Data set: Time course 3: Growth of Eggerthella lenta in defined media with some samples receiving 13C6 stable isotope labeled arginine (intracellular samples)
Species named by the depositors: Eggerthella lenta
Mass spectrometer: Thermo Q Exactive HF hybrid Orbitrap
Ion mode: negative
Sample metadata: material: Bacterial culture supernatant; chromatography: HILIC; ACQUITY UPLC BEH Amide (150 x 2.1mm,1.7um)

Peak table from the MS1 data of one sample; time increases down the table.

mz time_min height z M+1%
124.0040 1.52 7.5e4 - -
218.0308 1.52 6.7e4 - -
182.0460 1.52 6.4e4 - -
112.0041 1.52 5.9e4 - -
142.0146 1.52 4.6e4 - -
146.9070 1.52 2.8e4 - -
303.9766 1.52 2.0e4 - -
205.0355 1.53 1.4e5 - -
204.0514 1.53 1.4e5 - -
268.0313 1.53 6.9e4 - -
268.0506 1.53 3.1e4 - -
111.0816 1.53 2.8e4 - -
319.0285 1.53 2.2e4 - -
112.9648 1.53 2.1e4 - -
111.0088 1.53 1.5e4 - -
215.8686 1.54 1.4e5 - -
217.8656 1.54 9.0e4 - -
117.0558 1.54 8.0e4 - -
241.0123 1.54 4.1e4 - -
95.0252 1.54 3.1e4 - -
89.0052 1.54 2.4e4 - -
243.0094 1.54 1.7e4 - -
155.8971 1.54 1.6e4 - -
173.0820 1.57 2.4e5 - -
185.0821 1.57 2.7e4 - -
100.9535 1.57 2.6e4 - -
145.0871 1.57 2.1e4 - -
376.8129 1.57 1.5e4 - -
131.0713 1.58 1.5e5 - -
87.0201 1.58 7.4e4 - -
146.9415 1.58 2.2e4 - -
248.1295 1.58 1.9e4 - -
223.0016 1.58 1.4e4 - -
274.8902 1.58 1.3e4 - -
190.9385 1.59 2.5e4 - -
237.9305 1.59 2.1e4 - -
277.8769 1.59 1.8e4 - -
61.9903 1.59 1.8e4 - -
114.9899 1.59 1.4e4 - -
71.0139 1.61 2.9e4 - -
